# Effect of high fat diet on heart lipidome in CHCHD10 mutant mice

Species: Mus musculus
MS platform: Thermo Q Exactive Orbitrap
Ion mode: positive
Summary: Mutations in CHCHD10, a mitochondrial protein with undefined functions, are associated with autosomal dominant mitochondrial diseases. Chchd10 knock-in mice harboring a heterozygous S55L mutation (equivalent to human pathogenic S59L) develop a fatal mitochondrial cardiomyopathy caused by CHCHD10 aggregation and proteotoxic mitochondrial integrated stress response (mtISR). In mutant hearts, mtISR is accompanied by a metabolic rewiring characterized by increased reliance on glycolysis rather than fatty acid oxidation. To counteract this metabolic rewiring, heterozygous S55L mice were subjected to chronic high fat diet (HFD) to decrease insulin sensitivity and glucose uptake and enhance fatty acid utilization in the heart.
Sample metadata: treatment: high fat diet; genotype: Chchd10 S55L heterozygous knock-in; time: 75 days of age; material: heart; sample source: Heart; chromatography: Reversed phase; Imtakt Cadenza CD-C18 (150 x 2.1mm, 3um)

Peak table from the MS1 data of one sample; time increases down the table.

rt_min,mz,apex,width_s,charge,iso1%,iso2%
8.35,579.3222,3.7e5,10,1,41,-
8.35,677.3951,3.4e5,12,1,46,-
8.35,523.3567,3.2e5,8,-,-,-
8.35,944.4418,2.9e5,10,1,56,-
8.37,986.4873,2.8e6,8,1,66,20
8.37,972.4719,1.6e6,8,1,67,23
8.37,411.1814,5.8e5,10,1,23,-
8.37,361.1667,5.4e5,10,1,22,36
8.37,418.2157,4.7e5,10,1,22,-
8.37,349.2109,3.7e5,10,1,27,-
8.37,429.1541,3.3e5,10,1,26,38
8.39,640.4987,9.6e5,10,1,34,-
8.39,702.4697,2.9e5,10,1,46,-
8.41,547.4200,2.9e5,8,1,38,-
8.43,386.3253,1.5e6,12,1,25,-
8.43,569.4016,7.7e5,7,1,27,-
8.43,585.3757,3.1e5,7,1,29,-
8.45,757.6475,8.9e5,7,1,44,12
8.45,822.5932,7.7e5,8,1,46,12
8.45,448.2960,4.1e5,11,1,24,-
8.45,494.4044,3.9e5,10,1,37,-
8.45,773.6215,3.4e5,8,1,44,-
8.47,488.3106,5.3e6,10,1,26,5
8.47,510.2929,1.8e6,11,1,25,5
8.47,931.6502,7.1e5,7,1,51,15
8.47,504.2847,5.1e5,10,1,27,28
8.47,953.6324,4.8e5,7,1,54,17
8.47,526.2667,3.0e5,11,1,19,-
8.49,975.6142,3.3e5,7,1,47,-
8.51,554.4621,3.7e5,10,1,32,-
8.55,585.2702,3.3e5,10,1,39,-
8.55,492.3445,3.1e5,10,1,42,-
8.57,596.4731,7.4e5,9,1,35,6
8.59,548.4522,4.3e5,7,1,31,-
8.61,503.3942,4.9e5,9,1,34,-
8.63,496.3398,1.2e6,12,1,28,5
8.63,589.3646,4.5e5,12,1,34,-
8.63,778.5674,3.6e5,10,1,46,-
8.66,567.3830,3.4e5,10,1,35,-
8.68,326.3780,2.3e6,14,1,23,3
8.72,468.3456,6.7e5,9,1,27,-
8.72,518.3219,3.4e5,14,1,34,-
8.74,546.3531,2.0e6,10,1,28,5
8.74,312.3623,1.7e6,11,1,23,-
8.74,628.1948,1.0e6,11,1,59,37
8.74,266.1725,3.9e5,9,-,-,-
8.74,430.3640,3.5e5,10,1,29,-
8.74,490.3272,2.9e5,7,1,29,-
8.76,408.3082,2.9e6,7,1,26,3
8.76,424.2821,1.3e6,7,1,25,6
8.76,508.4363,1.2e6,10,1,37,29
8.76,394.2165,6.2e5,13,1,27,-
8.76,337.1671,6.1e5,11,1,18,41
8.76,362.3027,5.2e5,7,1,23,-
8.76,822.5635,4.4e5,10,1,49,14
8.76,574.3841,3.4e5,10,1,36,-
8.78,552.4469,5.5e5,10,1,30,-
8.78,405.1545,3.5e5,12,1,17,32
8.78,523.3605,3.1e5,10,-,-,-
8.80,968.2278,4.1e5,9,1,37,14
8.82,476.3948,2.5e6,10,1,28,4
8.82,786.6010,1.6e6,6,1,47,-
8.82,539.3495,1.0e6,10,1,33,-
8.82,552.4026,8.8e5,12,1,30,7
8.82,459.3680,8.5e5,9,1,30,5
8.82,810.5997,7.3e5,6,1,46,20
8.82,517.3674,7.0e5,9,1,29,-
8.82,387.3039,4.3e5,9,1,28,-
8.82,758.5695,4.2e5,6,1,40,-
8.82,298.3468,3.8e5,10,1,22,-
8.82,782.5689,3.7e5,6,1,49,-
8.82,760.5846,3.5e5,6,1,41,-
8.82,808.5824,3.4e5,6,1,52,-
8.84,481.3502,6.0e5,10,1,27,-
8.84,309.2788,5.4e5,10,1,19,-
8.84,830.6202,3.6e5,9,1,50,-
8.88,500.4313,4.0e5,10,1,37,-
8.90,718.5024,3.1e5,10,1,43,11
8.94,565.3652,1.6e6,10,1,34,4
8.94,543.3834,1.3e6,10,1,33,5
8.94,413.3201,8.1e5,10,1,25,4
8.94,581.3392,3.2e5,9,1,32,10
9.07,437.3239,4.1e5,9,1,28,-
9.09,432.3686,8.1e5,10,1,27,4
9.09,309.2788,7.7e5,10,1,20,-
9.09,415.3419,3.1e5,10,1,22,-
9.15,574.3843,7.8e5,11,1,31,5
9.15,578.4181,4.4e5,10,1,33,7
9.19,925.5203,2.5e6,10,1,51,16
9.19,947.5021,1.4e6,10,1,51,17
9.19,742.5675,9.7e5,10,1,43,11
9.19,337.2735,7.3e5,10,1,23,-
9.19,969.4840,6.0e5,11,1,49,15
9.19,942.5470,4.4e5,10,1,52,16
9.21,907.5099,2.8e5,10,1,47,15
9.26,591.3806,5.5e5,10,1,35,5
9.26,569.3987,5.3e5,9,1,37,5
9.26,439.3353,2.9e5,9,1,26,-
9.30,511.2831,3.9e5,10,1,30,-
9.30,552.3100,3.6e5,10,1,34,-
9.36,393.2975,5.7e5,12,1,24,3
9.38,698.5416,1.3e6,10,1,42,10
9.48,991.4659,3.3e5,11,1,48,15
9.50,328.3208,3.4e6,9,1,22,3
9.50,925.5201,3.3e6,10,1,52,15
9.50,947.5018,2.0e6,11,1,53,15
9.50,969.4839,8.4e5,11,1,50,16
9.50,569.4352,7.6e5,10,1,42,9
9.50,907.5097,6.2e5,10,1,53,15
9.50,337.2735,6.2e5,11,1,23,-
9.50,942.5469,6.1e5,11,1,50,16
9.50,604.4724,3.6e5,10,1,52,11
9.50,350.3028,3.2e5,10,1,21,-
9.50,963.4710,3.0e5,11,1,55,22
9.50,632.5046,2.8e5,10,1,45,11
9.54,368.4251,9.3e5,16,1,28,4
9.59,654.5153,1.6e6,9,1,38,9
9.59,342.3730,7.9e5,15,1,25,3
9.59,510.3558,5.2e5,10,1,30,5
9.75,679.4114,5.1e5,12,1,40,9
9.82,925.5198,4.1e6,10,1,51,16
9.82,947.5013,2.7e6,11,1,51,15
9.82,610.4886,1.3e6,10,1,35,8
9.82,907.5094,1.3e6,11,1,49,17
9.82,969.4834,1.1e6,11,1,51,16
9.82,942.5464,6.7e5,10,1,48,16
9.82,991.4656,4.2e5,12,1,50,15
9.82,963.4707,4.0e5,11,1,51,20
9.82,985.4528,3.0e5,12,1,54,18
9.92,536.1659,3.5e5,10,1,44,30
10.09,566.4629,9.4e5,10,1,34,7
10.09,565.3648,7.7e5,10,1,30,5
10.11,543.3829,5.9e5,10,1,35,5
10.11,413.3195,3.6e5,10,1,28,-
10.13,591.3802,2.0e6,11,1,35,6
10.13,569.3984,1.9e6,10,1,34,5
10.13,310.3103,1.6e6,10,1,21,2
10.13,439.3351,9.6e5,10,1,27,4
10.19,538.4233,5.5e5,11,1,34,6
10.19,996.2593,3.3e5,9,1,35,15
10.25,510.4518,1.5e6,12,1,35,6
10.34,484.4359,1.8e6,11,1,32,6
10.34,786.6003,1.1e6,6,1,49,-
10.34,774.5641,9.8e5,12,1,46,13
10.34,702.2134,7.7e5,11,1,59,48
10.34,524.3713,6.1e5,25,-,-,-
10.34,522.4365,6.1e5,10,1,31,6
10.34,800.5795,5.6e5,19,-,-,-
10.34,810.6000,4.6e5,5,1,48,25
10.34,788.6144,4.4e5,6,1,44,-
10.34,822.5633,4.4e5,26,1,50,-
10.34,796.5463,4.2e5,10,1,47,-
10.34,381.2972,3.7e5,9,1,24,-
10.38,380.2091,4.0e5,12,1,20,36
10.40,801.5831,2.8e5,17,1,31,-
10.42,818.5897,5.3e5,14,1,47,15
10.44,516.3426,4.1e5,10,1,27,-
10.46,494.3604,1.2e6,11,1,27,5
10.48,927.5355,5.9e5,15,1,53,15
10.48,949.5174,3.8e5,15,1,50,-
10.50,336.3258,1.1e6,10,1,26,2
10.56,798.5636,3.1e5,15,1,46,-
10.58,284.2945,2.8e5,11,1,20,-
10.64,354.4090,6.1e6,15,1,27,4
10.66,391.2839,1.1e6,52,1,27,-
10.66,413.2657,5.6e5,14,1,27,4
10.68,340.3935,4.3e6,14,1,26,3
10.71,774.5636,3.1e5,11,1,45,-
10.81,326.3777,6.7e5,11,1,22,-
10.81,382.4403,2.9e5,11,1,28,-
10.83,545.3981,7.4e5,10,1,34,5
10.83,415.3348,3.9e5,10,1,27,-
10.85,567.3798,1.1e6,11,1,32,4
10.87,593.3954,2.9e6,11,1,36,6
10.87,571.4136,2.2e6,10,1,35,6
10.87,441.3504,1.0e6,10,1,26,4
10.87,553.4032,2.8e5,10,1,33,-
10.89,609.3693,5.3e5,11,1,35,13
10.93,393.2972,9.3e5,14,1,23,3
10.93,605.3955,2.8e5,10,1,39,-
10.95,416.3731,4.0e5,14,1,30,-
11.20,580.4337,7.2e5,13,1,36,7
11.23,619.4112,5.7e5,11,1,40,10
11.23,597.4295,3.8e5,10,1,36,6
11.25,574.4382,5.9e5,10,1,38,7
11.25,518.3758,3.3e5,10,1,35,6
11.25,560.4226,2.9e5,10,1,41,8
11.27,473.3178,1.9e6,10,1,32,5
11.37,411.3440,5.1e5,11,1,25,4
11.45,925.5194,2.7e6,11,1,51,15
11.45,947.5011,1.3e6,12,1,50,16
11.45,942.5461,5.6e5,11,1,51,15
11.45,969.4832,5.4e5,12,1,50,17
11.45,599.5030,4.9e5,12,1,43,9
11.45,836.5431,3.2e5,15,1,52,19
11.92,370.4041,1.7e6,19,1,25,3
11.96,856.5114,9.7e5,12,1,52,17
12.14,776.2315,4.9e5,14,1,77,61
12.19,702.5062,2.7e5,14,1,47,14
12.21,300.2715,7.9e5,11,1,20,6
12.27,788.5422,1.8e6,13,1,47,15
12.29,337.2730,1.8e6,12,1,23,3
12.29,793.4974,1.7e6,11,1,46,12
12.29,771.5156,9.2e5,12,1,47,13
12.29,815.4792,6.9e5,12,1,50,-
12.29,619.4105,3.0e5,10,1,36,-
12.35,593.3947,2.9e5,11,1,37,-
12.39,802.5936,8.1e5,12,1,55,-
12.39,326.2868,5.7e5,11,1,26,-
12.43,360.3227,8.6e5,11,1,29,-
12.45,321.3145,2.6e6,10,1,26,4
12.45,303.3039,4.7e5,10,1,24,-
12.49,312.3253,3.3e5,12,1,24,-
12.51,832.5103,1.8e6,13,1,54,15
12.53,854.4922,5.8e5,12,1,52,-
12.57,512.4665,5.2e5,13,1,39,7
12.61,536.1645,4.5e5,9,1,45,36
12.61,610.1831,3.6e5,9,1,51,23
12.63,612.1619,4.0e5,17,1,55,-
12.65,828.5521,2.8e6,17,1,53,15
12.65,850.5342,3.7e5,15,1,56,-
12.67,826.5939,1.3e6,10,1,48,13
12.67,419.3147,4.8e5,45,1,29,-
12.67,848.5765,3.1e5,12,1,47,-
12.69,800.5782,6.1e5,12,1,46,-
12.71,900.5580,7.8e5,12,1,54,15
12.71,905.5132,5.7e5,12,1,55,18
12.71,623.5025,5.0e5,12,1,47,10
12.71,883.5314,3.0e5,11,1,59,19
12.74,778.5367,4.0e5,11,1,48,19
12.74,798.5630,3.6e5,11,1,54,-
12.74,822.5633,2.9e5,14,1,50,-
12.76,824.5772,4.2e5,12,1,45,-
12.76,552.1960,3.3e5,14,1,52,30
12.80,802.5943,8.3e5,12,1,48,18
12.80,838.5583,4.6e5,12,1,51,-
12.80,843.5131,3.4e5,11,1,47,-
12.94,728.5214,5.1e5,15,1,40,11
12.94,612.1622,3.7e5,12,1,54,42
12.94,808.5113,3.3e5,16,1,57,16
13.02,878.5678,5.0e6,11,1,58,18
13.04,869.3715,1.4e6,11,1,62,17
13.04,891.3532,9.9e5,11,1,60,17
13.04,914.4296,8.8e5,10,1,63,19
13.04,970.4920,7.6e5,11,1,75,29
13.04,886.3981,4.9e5,11,1,60,18
13.04,956.4765,3.6e5,12,1,70,24
13.06,907.3271,5.5e5,12,1,59,27
13.09,927.5342,4.4e5,17,-,-,-
13.09,876.5583,3.2e5,14,1,48,-
13.09,599.5022,2.8e5,14,1,46,-
13.13,702.5058,3.0e5,15,1,41,13
13.19,312.3254,1.9e6,11,1,21,2
13.19,621.4261,1.4e6,11,1,36,6
13.19,754.5367,1.3e6,14,1,42,11
13.19,599.4446,8.9e5,10,1,34,7
13.19,1169.7139,4.4e5,12,1,64,29
13.19,469.3813,3.6e5,10,1,31,-
13.21,826.5341,3.9e5,14,1,49,-
13.23,804.5522,5.3e6,14,1,51,15
13.25,595.4106,7.8e5,11,1,33,5
13.25,573.4289,4.6e5,12,1,37,-
13.27,1153.7191,8.8e5,12,1,61,24
13.29,1175.7008,4.6e5,12,1,72,23
13.35,786.5056,7.3e5,14,1,49,13
13.50,778.5365,3.3e6,13,1,54,-
13.58,452.5179,7.2e5,11,1,35,6
13.58,1179.7342,3.9e5,11,1,60,21
13.58,628.6125,3.7e5,13,1,46,-
13.58,814.5583,3.6e5,11,1,49,-
13.58,393.2968,3.0e5,83,-,-,-
13.60,819.5122,3.8e5,11,1,49,16
13.62,884.5408,1.1e6,13,1,58,21
13.62,802.5337,1.0e6,12,1,55,-
13.64,876.5489,2.3e6,11,1,56,17
13.64,608.4637,1.1e6,12,1,36,8
13.64,892.5232,4.9e5,10,1,55,23
13.64,961.5264,4.3e5,12,1,64,17
13.68,774.5642,2.8e5,13,1,46,-
13.70,906.5204,4.2e5,17,1,58,23
13.72,903.5572,4.5e5,13,1,52,20
13.72,920.5840,3.6e5,12,1,58,17
13.72,643.5281,3.2e5,12,1,47,11
13.74,925.5391,4.5e5,12,1,52,19
13.74,815.4788,3.8e5,11,1,45,-
13.74,326.3409,3.5e5,11,1,23,-
13.74,883.5306,3.1e5,11,-,-,-
13.76,788.5417,1.3e6,11,1,49,-
13.76,599.5022,1.1e6,12,1,42,13
13.76,793.4970,8.3e5,12,1,50,-
13.76,900.5573,7.7e5,12,1,54,33
13.76,905.5133,5.3e5,12,-,-,-
13.76,623.5021,5.1e5,12,1,46,-
13.76,771.5152,4.1e5,11,1,51,-
13.78,880.5828,1.5e6,13,1,59,20
13.78,836.5198,4.5e5,12,1,52,16
13.82,697.5238,4.6e5,15,1,40,10
13.84,675.5419,3.2e6,13,1,43,10
13.84,678.5052,8.6e5,16,1,44,9
13.92,826.5339,6.3e5,27,1,51,-
13.92,1020.7895,3.7e5,13,1,63,23
13.92,926.5758,2.7e5,12,1,66,-
13.98,795.5125,4.4e6,12,1,50,13
13.98,811.4825,6.3e5,12,1,51,16
13.98,755.5169,4.5e5,8,1,60,21
14.00,790.5574,4.6e6,12,1,46,14
14.00,339.2885,2.7e6,12,1,23,3
14.00,773.5306,2.6e6,12,1,49,13
14.00,337.2727,2.4e6,12,1,22,-
14.00,817.4945,1.6e6,11,1,48,15
14.00,762.5051,7.6e5,14,1,46,15
14.00,902.4722,3.0e5,12,1,47,17
14.00,494.5649,2.9e5,14,1,43,-
14.02,818.5892,2.7e5,11,1,51,-
14.04,590.4801,3.4e5,13,1,33,-
14.10,808.5108,1.7e6,14,1,55,-
14.10,800.5784,6.3e5,13,1,45,20
14.12,850.2493,6.6e5,12,1,84,68
14.14,723.5383,3.1e6,13,1,47,16
14.14,748.5461,2.8e5,4,-,-,-
14.16,776.5176,7.4e5,12,1,43,-
14.16,739.5129,6.7e5,8,-,-,-
14.16,728.5219,5.1e5,13,-,-,-
14.18,937.5258,5.8e6,14,-,-,-
14.18,830.5010,3.3e6,12,1,45,17
14.18,889.6194,7.8e5,16,-,-,-
14.18,972.5067,6.4e5,12,-,-,-
14.18,930.4950,3.9e5,11,-,-,-
14.18,1040.4817,3.9e5,9,-,-,-
14.20,853.0511,2.3e6,9,-,-,-
14.20,920.5356,2.2e6,12,1,53,-
14.20,705.5510,6.9e5,12,-,-,-
14.20,914.5201,6.2e5,12,1,71,-
14.20,950.5225,6.1e5,12,1,55,-
14.20,932.4937,4.4e5,13,-,-,-
14.22,953.5009,1.3e6,13,1,64,-
14.22,910.5054,9.8e5,13,1,64,45
14.22,768.5530,7.4e5,14,1,41,-
14.22,849.5421,6.4e5,7,2,108,-
14.22,434.7599,5.7e5,8,-,-,-
14.22,931.5049,5.3e5,13,-,-,-
14.22,856.5085,4.6e5,12,-,-,-
14.24,938.5285,3.1e6,14,1,40,-
14.24,985.6745,9.0e5,12,1,54,-
14.24,841.5536,5.7e5,8,2,109,-
14.24,989.5336,5.3e5,8,-,-,-
14.24,973.5063,4.3e5,8,-,-,-
14.24,988.5256,4.2e5,12,-,-,-
14.26,834.5253,2.3e6,14,1,53,19
14.26,888.6206,1.3e6,18,-,-,-
14.26,874.6036,7.8e5,13,-,-,-
14.26,854.0519,5.2e5,10,-,-,-
14.26,857.5117,4.2e5,13,1,58,-
14.26,1039.4817,3.9e5,12,-,-,-
14.26,706.5564,2.9e5,10,-,-,-
14.30,736.4898,6.4e5,11,1,30,-
14.32,803.5957,2.8e5,16,-,-,-
14.34,976.7609,5.7e5,11,1,45,-
14.35,897.4835,9.7e5,11,1,57,26
14.35,988.4722,3.8e5,12,1,67,-
14.37,859.5298,4.3e6,12,1,65,26
14.37,903.4944,1.5e6,12,1,58,17
14.37,802.5338,1.2e6,22,1,49,-
14.39,774.5643,4.3e5,14,1,56,-
14.39,818.5067,4.0e5,20,1,68,-
14.41,826.5920,4.6e5,32,1,54,19
14.45,812.5196,3.2e6,12,1,51,15
14.45,834.4993,5.1e5,8,1,53,-
14.47,738.5049,9.3e5,12,-,-,-
14.49,802.5930,4.0e5,25,-,-,-
14.51,885.5459,5.2e6,12,1,55,18
14.51,782.5620,3.1e6,20,1,41,11
14.51,929.5096,1.9e6,14,1,52,23
14.51,923.4985,1.4e6,12,1,55,24
14.51,739.3735,3.5e5,11,1,29,-
14.51,945.4837,3.3e5,15,1,66,-
14.53,804.5513,6.3e6,13,1,50,-
14.53,784.4856,7.2e5,11,1,55,-
14.53,826.5339,5.0e5,14,1,54,-
14.53,930.6030,4.1e5,13,1,61,-
14.53,1014.4877,3.9e5,17,-,-,-
14.55,762.5051,3.3e6,13,1,49,16
14.55,762.5406,7.6e5,11,1,49,-
14.55,840.5729,6.5e5,11,1,43,-
14.55,770.5097,4.4e5,12,1,54,17
14.57,752.5178,1.7e6,13,1,50,-
14.57,768.4920,4.3e5,13,1,49,-
14.59,880.5825,3.5e6,12,1,58,21
14.69,429.3716,2.8e6,12,1,32,-
14.73,784.5118,9.4e5,14,-,-,-
14.77,792.5515,5.1e6,14,1,49,14
14.77,857.5148,2.3e6,12,1,48,-
14.77,879.4931,6.2e5,9,1,61,-
14.77,873.4820,3.2e5,8,-,-,-
14.79,575.5018,3.4e6,12,1,49,10
14.79,704.5209,2.4e6,15,1,43,9
14.79,835.5287,1.9e6,13,1,57,28
14.79,932.7390,4.3e5,11,1,61,-
14.79,727.5746,3.6e5,14,-,-,-
14.81,965.5395,4.5e5,13,-,-,-
